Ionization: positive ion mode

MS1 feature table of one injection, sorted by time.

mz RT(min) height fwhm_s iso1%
291.618 14.73 2.1e1 3 -
584.457 14.73 1.3e1 4 -
518.483 14.73 1.2e1 4 -
110.023 14.74 1.5e1 10 -
537.204 14.74 1.1e1 4 -
314.288 14.75 5.6e1 4 -
480.462 14.75 2.0e1 4 -
592.587 14.75 1.8e1 5 -
989.564 14.75 1.4e1 3 -
290.612 14.76 2.8e1 5 -
538.527 14.76 1.6e1 6 -
291.623 14.76 3.1e1 5 -
145.960 14.76 2.5e1 7 -
578.574 14.76 1.6e1 3 -
494.483 14.76 1.5e1 6 -
580.211 14.77 2.4e1 4 -
634.626 14.78 1.8e1 5 -
622.642 14.78 1.3e1 4 -
501.395 14.80 2.3e1 4 -
510.504 14.80 1.8e1 3 54
512.524 14.80 1.2e1 3 -
562.544 14.81 1.7e1 2 -
580.562 14.81 1.5e1 3 -
243.890 14.82 5.1e1 5 -
641.139 14.82 2.1e1 7 -
352.196 14.82 1.4e1 5 -
610.638 14.82 1.4e1 4 -
314.283 14.82 6.0e1 5 -
506.473 14.82 1.8e1 4 -
311.267 14.83 5.4e1 6 -
521.495 14.83 1.3e1 4 -
576.555 14.85 1.7e1 6 -
182.970 14.86 4.5e1 6 -
313.911 14.86 1.4e1 8 -
186.985 14.87 3.0e1 3 -
241.893 14.87 2.1e1 6 -
540.206 14.87 2.1e1 7 -
520.497 14.87 1.9e1 14 -
506.277 14.87 1.8e1 5 -
117.966 14.87 1.4e1 3 -
687.145 14.87 2.2e1 6 -
494.481 14.87 2.2e1 4 -
483.280 14.87 1.5e1 4 -
524.520 14.88 3.0e1 8 -
245.886 14.88 2.9e1 11 -
165.994 14.88 1.8e1 6 -
142.991 14.88 1.5e1 5 -
470.484 14.88 1.4e1 4 -
302.990 14.89 4.6e1 8 -
542.211 14.89 2.3e1 4 -
622.644 14.89 1.4e1 4 -
969.571 14.90 1.6e1 3 -
682.171 14.90 1.6e1 5 -
688.152 14.90 1.2e1 5 75
548.520 14.91 1.8e1 3 -
582.593 14.91 1.7e1 8 -
141.002 14.92 5.8e1 3 -
522.518 14.92 2.4e1 7 -
271.101 14.92 1.9e1 3 -
574.525 14.92 1.4e1 4 -
449.268 14.93 3.9e1 8 -
110.022 14.93 1.7e1 4 -
592.592 14.93 2.1e1 5 -
492.465 14.93 1.7e1 9 -
578.214 14.93 1.1e1 5 -
606.604 14.94 2.5e1 7 -
138.983 14.94 2.1e1 6 -
449.280 14.95 4.9e1 5 -
245.892 14.95 3.9e1 7 -
967.564 14.95 1.1e1 3 -
508.283 14.96 3.3e1 6 -
101.513 14.96 2.5e1 12 -
618.612 14.96 1.8e1 6 -
674.671 14.96 1.3e1 4 -
565.576 14.96 1.3e1 6 -
553.556 14.96 1.1e1 4 -
485.294 14.97 5.6e1 11 -
304.980 14.97 2.1e1 4 -
564.561 14.97 2.0e1 6 -
644.622 14.97 1.7e1 5 -
560.514 14.97 1.5e1 5 -
263.241 14.98 2.8e1 5 -
454.421 14.98 2.7e1 4 -
338.186 14.98 2.6e1 5 -
641.142 14.98 1.8e1 3 -
336.337 14.98 6.4e1 9 -
339.170 14.98 6.1e1 6 -
355.354 14.98 2.8e1 4 -
524.515 14.98 2.7e1 3 -
165.999 14.98 2.5e1 6 -
399.403 14.98 2.3e1 6 -
578.560 14.98 2.3e1 4 -
452.420 14.98 1.6e1 4 -
543.212 14.99 3.2e1 5 -
632.624 14.99 2.6e1 3 -
588.573 14.99 1.5e1 4 -
117.963 14.99 1.4e1 5 -
110.025 15.00 2.0e1 6 -
637.637 15.00 1.5e1 5 -
291.621 15.00 1.2e1 4 -
142.995 15.01 3.0e1 3 -
566.565 15.01 2.4e1 8 -
509.269 15.01 1.8e1 3 -
622.634 15.01 1.7e1 4 -
466.438 15.01 1.2e1 6 -
561.516 15.01 1.1e1 4 -
449.269 15.02 3.9e1 6 -
244.894 15.02 2.0e1 8 -
241.896 15.02 1.5e1 3 -
550.536 15.03 3.0e1 5 -
534.516 15.03 2.6e1 3 -
540.563 15.03 2.3e1 6 -
525.528 15.03 1.3e1 7 -
182.194 15.03 1.1e1 5 -
284.923 15.03 4.2e1 7 -
311.260 15.03 2.3e1 3 -
608.622 15.03 2.0e1 6 -
512.530 15.03 1.9e1 9 -
518.466 15.03 1.5e1 5 -
580.223 15.04 2.4e1 13 -
546.507 15.04 2.0e1 7 -
157.000 15.04 1.6e1 5 -
468.286 15.04 1.4e1 5 -
113.521 15.04 1.3e1 5 -
634.630 15.05 2.2e1 4 -
690.685 15.05 1.2e1 5 -
117.967 15.06 2.9e1 10 -
646.643 15.06 1.9e1 5 -
137.975 15.06 1.6e1 3 -
291.280 15.07 3.2e1 5 -
539.210 15.07 2.3e1 4 -
544.503 15.07 2.0e1 5 -
618.596 15.07 2.0e1 3 -
543.204 15.08 3.4e1 6 -
582.607 15.08 1.9e1 8 -
521.482 15.08 1.7e1 3 -
113.970 15.08 1.1e1 6 -
186.987 15.09 4.8e1 11 -
522.518 15.09 2.8e1 3 -
520.487 15.09 2.6e1 4 -
447.255 15.09 3.0e1 7 -
309.306 15.09 3.0e1 6 -
532.489 15.09 2.1e1 6 -
141.958 15.09 2.0e1 3 -
660.645 15.09 1.8e1 3 -
607.594 15.09 1.5e1 6 -
284.919 15.10 4.5e1 2 -
145.964 15.10 4.1e1 7 -
453.785 15.10 1.9e1 5 -
560.526 15.10 1.8e1 9 -
688.681 15.10 1.3e1 4 -
485.301 15.11 4.5e1 12 -
578.578 15.11 3.1e1 6 -
114.017 15.11 2.2e1 8 -
577.545 15.11 1.6e1 3 -
509.291 15.11 1.3e1 4 -
687.139 15.11 1.2e1 7 -
113.518 15.11 1.2e1 4 -
165.995 15.12 3.1e1 11 -
496.489 15.12 2.7e1 4 -
552.548 15.12 2.5e1 6 -
245.887 15.13 4.8e1 11 -
145.961 15.13 4.0e1 5 -
101.014 15.13 3.1e1 10 -
570.488 15.13 1.6e1 5 -
600.574 15.13 1.3e1 6 -
631.624 15.13 1.3e1 4 -
223.996 15.14 5.5e1 22 -
526.538 15.14 3.1e1 5 -
562.552 15.14 2.9e1 5 -
449.277 15.14 2.8e1 6 -
256.919 15.14 2.3e1 5 -
156.998 15.14 1.9e1 4 -
637.646 15.14 1.8e1 7 -
494.807 15.14 1.1e1 6 -
467.285 15.14 4.9e1 11 -
508.499 15.14 3.1e1 17 -
337.283 15.14 2.1e1 3 -
124.972 15.14 1.1e1 5 -
520.502 15.15 2.8e1 5 -
548.530 15.15 2.8e1 7 -
567.581 15.15 1.9e1 5 -
381.217 15.15 1.4e1 3 -
541.214 15.16 6.1e1 12 -
100.015 15.16 5.1e1 41 -
552.560 15.16 3.1e1 6 -
534.509 15.16 2.7e1 7 -
100.961 15.16 2.0e1 11 -
285.921 15.16 1.3e1 6 -
540.562 15.17 2.3e1 7 -
102.131 15.17 1.8e1 12 -
614.562 15.17 1.7e1 6 -
113.968 15.17 1.2e1 4 -
466.426 15.17 1.2e1 5 -
555.577 15.17 1.1e1 5 -
524.532 15.18 4.3e1 5 -
114.019 15.18 2.5e1 7 -
480.464 15.18 1.5e1 3 -
687.156 15.18 1.3e1 4 -
110.023 15.19 2.3e1 20 -
115.971 15.20 5.1e1 18 -
186.988 15.20 4.6e1 7 -
510.520 15.20 3.2e1 7 -
146.987 15.20 2.7e1 14 -
536.523 15.20 3.3e1 11 -
554.570 15.20 3.1e1 6 -
622.625 15.20 2.8e1 2 -
660.646 15.20 1.8e1 4 -
538.531 15.21 3.3e1 7 -
101.512 15.21 3.2e1 24 -
560.530 15.21 2.4e1 5 -
117.963 15.21 1.9e1 11 -
554.462 15.21 1.3e1 5 -
144.989 15.22 5.7e1 9 -
606.600 15.22 3.8e1 9 -
537.521 15.22 2.6e1 4 -
505.258 15.22 2.5e1 6 -
604.578 15.22 2.2e1 6 -
182.195 15.22 1.4e1 10 -
612.556 15.22 1.2e1 4 -
338.355 15.23 3.1e1 5 -
576.557 15.23 3.1e1 6 -
620.625 15.23 3.0e1 5 -
608.611 15.23 2.6e1 5 -
156.995 15.23 1.7e1 8 -
245.891 15.24 4.3e1 14 -
522.510 15.24 2.9e1 10 -
449.269 15.24 2.4e1 4 -
554.558 15.25 2.8e1 4 -
568.590 15.25 2.5e1 5 -
605.585 15.25 1.7e1 4 -
619.601 15.25 1.5e1 6 -
589.555 15.25 1.5e1 5 -
142.995 15.25 3.1e1 17 -
596.631 15.25 2.6e1 4 -
508.272 15.25 2.2e1 4 -
704.702 15.25 1.8e1 5 -
547.502 15.25 1.3e1 5 -
145.964 15.26 4.1e1 6 -
580.585 15.26 4.1e1 4 -
138.986 15.26 3.1e1 14 -
563.552 15.26 1.7e1 7 -
570.612 15.26 1.7e1 4 -
646.645 15.26 1.7e1 3 -
676.673 15.26 1.4e1 4 -
485.300 15.27 3.4e1 9 -
592.588 15.27 2.9e1 5 -
630.609 15.27 2.7e1 7 -
577.551 15.27 1.8e1 4 -
552.550 15.28 3.5e1 7 -
594.613 15.28 3.4e1 11 -
700.674 15.28 1.2e1 3 -
522.503 15.29 3.9e1 3 -
165.996 15.29 3.5e1 6 -
149.028 15.29 1.2e1 5 -
582.224 15.30 3.0e1 2 -
523.524 15.30 1.7e1 3 -
183.974 15.30 1.6e1 5 -
615.557 15.30 1.4e1 5 -
680.708 15.30 1.3e1 3 -
566.579 15.31 3.9e1 5 -
543.211 15.31 2.2e1 7 -
560.140 15.31 2.0e1 3 -
621.613 15.31 1.8e1 13 -
115.969 15.31 4.3e1 12 -
510.526 15.31 3.6e1 4 -
146.983 15.31 2.7e1 5 -
582.617 15.31 2.3e1 4 -
574.550 15.32 2.8e1 6 -
525.529 15.32 2.1e1 7 -
113.970 15.32 1.8e1 10 -
656.628 15.32 1.4e1 8 -
631.608 15.32 1.4e1 6 -
550.539 15.33 5.1e1 11 -
552.560 15.33 3.3e1 3 -
622.642 15.33 3.0e1 4 -
563.553 15.33 2.3e1 5 -
186.983 15.34 4.8e1 3 -
595.599 15.34 2.1e1 3 -
530.470 15.34 1.5e1 4 -
572.526 15.35 3.1e1 4 -
146.989 15.35 3.0e1 5 -
165.999 15.35 2.7e1 15 -
494.820 15.35 1.5e1 5 -
117.968 15.36 2.2e1 11 -
581.603 15.36 1.9e1 4 -
467.288 15.36 1.8e1 9 -
337.279 15.36 1.7e1 4 -
647.646 15.36 1.6e1 11 -
688.687 15.36 1.4e1 5 -
457.359 15.36 1.3e1 3 -
551.548 15.36 2.6e1 10 -
520.502 15.36 2.2e1 4 -
549.521 15.36 2.2e1 5 -
609.629 15.36 2.1e1 4 -
575.542 15.36 1.5e1 4 -
144.990 15.37 5.3e1 7 -
524.530 15.37 4.0e1 7 -
145.960 15.37 3.6e1 10 -
526.532 15.37 3.3e1 10 -
616.580 15.37 2.9e1 4 -
607.602 15.37 2.2e1 9 -
612.578 15.37 1.5e1 5 -
101.970 15.37 1.5e1 10 -
508.495 15.38 3.5e1 9 -
165.995 15.38 3.4e1 6 -
225.001 15.38 1.8e1 6 -
141.000 15.39 6.3e1 8 -
549.534 15.39 2.6e1 11 -
646.634 15.39 2.1e1 3 -
102.133 15.39 1.8e1 8 -
670.637 15.39 1.4e1 8 -
636.653 15.40 4.3e1 15 -
534.513 15.40 4.1e1 18 -
634.634 15.40 2.9e1 6 -
453.800 15.40 2.1e1 5 -
567.565 15.40 1.9e1 4 -
676.692 15.40 1.7e1 5 -
527.534 15.40 1.6e1 6 -
702.673 15.40 1.5e1 5 -
666.626 15.40 1.3e1 4 -
543.218 15.40 1.1e1 5 -
608.622 15.41 3.8e1 9 -
317.295 15.41 2.6e1 5 -
546.513 15.41 2.6e1 5 -
649.649 15.41 2.0e1 3 -
541.219 15.41 2.0e1 8 -
583.619 15.41 1.4e1 4 -
182.967 15.42 6.1e1 5 -
186.987 15.42 4.3e1 8 -
580.583 15.42 3.9e1 7 -
507.482 15.42 1.3e1 7 -
510.511 15.42 4.3e1 7 -
548.534 15.42 3.5e1 8 -
560.524 15.42 3.4e1 7 -
927.250 15.42 1.9e1 5 -
602.583 15.43 3.5e1 4 -
512.520 15.43 2.9e1 10 -
498.510 15.43 2.0e1 4 -
182.188 15.43 1.4e1 5 -
582.604 15.44 2.6e1 6 -
494.482 15.44 1.9e1 3 -
286.915 15.44 1.6e1 4 -
564.558 15.45 4.3e1 19 -
608.610 15.45 3.4e1 5 -
530.475 15.45 1.5e1 6 -
183.971 15.45 1.2e1 5 -
144.987 15.46 5.4e1 7 -
678.688 15.46 2.4e1 8 -
555.579 15.46 1.8e1 8 -
453.807 15.46 1.6e1 5 -
547.489 15.46 1.6e1 5 -
314.285 15.46 1.5e1 7 -
509.495 15.46 1.5e1 7 -
928.239 15.46 1.4e1 6 -
604.597 15.47 4.2e1 4 -
609.631 15.47 2.9e1 5 -
589.559 15.47 2.2e1 5 -
505.260 15.47 1.7e1 4 -
241.888 15.47 1.3e1 8 -
223.998 15.47 4.7e1 9 -
604.581 15.47 3.6e1 6 -
624.646 15.47 3.2e1 4 -
568.587 15.47 3.1e1 5 -
245.890 15.47 2.9e1 9 -
672.650 15.47 2.4e1 8 -
102.133 15.47 2.0e1 8 -
413.286 15.47 1.6e1 4 -
552.568 15.48 5.0e1 11 -
638.654 15.48 2.8e1 5 -
660.657 15.48 2.5e1 4 -
630.595 15.48 2.2e1 3 -
536.525 15.49 5.2e1 18 -
553.557 15.49 3.0e1 10 -
334.316 15.50 6.3e1 4 -
538.543 15.50 5.3e1 18 -
592.594 15.50 4.1e1 7 -
662.655 15.50 3.5e1 8 -
556.569 15.50 1.7e1 6 -
705.709 15.50 1.2e1 3 -
550.543 15.51 5.7e1 21 -
522.518 15.51 3.9e1 6 -
616.597 15.51 3.2e1 5 -
622.647 15.51 3.1e1 5 -
506.468 15.51 2.5e1 7 -
586.552 15.51 2.5e1 6 -
542.574 15.51 2.3e1 4 -
566.572 15.52 4.5e1 12 -
554.566 15.52 4.2e1 12 -
560.531 15.52 3.1e1 6 -
565.560 15.52 2.5e1 12 -
623.629 15.52 2.0e1 3 -
531.457 15.52 1.9e1 4 -
313.922 15.52 1.8e1 4 -
114.020 15.52 1.7e1 5 -
583.603 15.52 1.3e1 4 -
580.589 15.53 4.5e1 9 -
579.584 15.53 2.4e1 8 -
630.604 15.53 2.3e1 3 -
507.281 15.53 5.2e1 4 -
